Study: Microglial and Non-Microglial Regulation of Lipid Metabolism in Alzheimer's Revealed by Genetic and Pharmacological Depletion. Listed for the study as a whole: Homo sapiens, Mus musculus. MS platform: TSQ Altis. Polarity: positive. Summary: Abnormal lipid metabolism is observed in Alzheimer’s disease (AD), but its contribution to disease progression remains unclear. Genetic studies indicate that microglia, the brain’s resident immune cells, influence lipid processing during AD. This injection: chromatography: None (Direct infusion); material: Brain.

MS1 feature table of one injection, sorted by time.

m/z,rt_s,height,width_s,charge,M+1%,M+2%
532.1,23,7.2e5,11,-,-,-
871.0,23,4.0e5,3,-,-,-
984.3,23,3.7e5,3,-,-,-
673.4,24,7.7e5,19,-,-,-
578.8,24,4.7e5,3,-,-,-
918.5,24,3.8e5,26,-,-,-
704.3,24,5.3e5,9,-,-,-
892.1,24,4.5e5,3,-,-,-
954.2,24,4.3e5,19,-,-,-
852.6,24,4.2e5,5,-,-,-
911.7,24,3.6e5,3,-,-,-
961.2,25,4.9e5,6,-,-,-
644.2,25,4.7e5,5,-,-,-
916.5,25,4.5e5,20,-,-,-
927.6,25,4.2e5,18,-,-,-
960.3,25,3.7e5,6,-,-,-
758.5,25,9.3e5,19,-,-,-
876.6,25,6.7e5,5,-,-,-
508.5,25,4.4e5,4,-,-,-
581.5,25,4.0e5,5,-,-,-
623.8,25,3.8e5,3,-,-,-
900.8,25,3.8e5,12,-,-,-
880.5,26,1.2e6,6,-,-,-
556.6,26,6.1e5,4,-,-,-
855.6,26,5.6e5,31,-,-,-
526.1,26,5.5e5,3,-,-,-
672.7,26,5.1e5,10,-,-,-
584.5,26,4.7e5,9,-,-,-
949.7,26,4.0e5,12,-,-,-
868.8,26,3.6e5,10,-,-,-
687.0,26,4.7e5,8,-,-,-
885.2,26,4.4e5,10,-,-,-
972.5,26,4.1e5,19,-,-,-
875.9,26,4.1e5,22,-,-,-
971.6,26,3.7e5,31,-,-,-
676.5,27,1.2e6,3,-,-,-
535.6,27,5.3e5,6,-,-,-
852.9,27,5.1e5,5,-,-,-
822.2,27,5.1e5,3,-,-,-
852.1,27,4.9e5,4,-,-,-
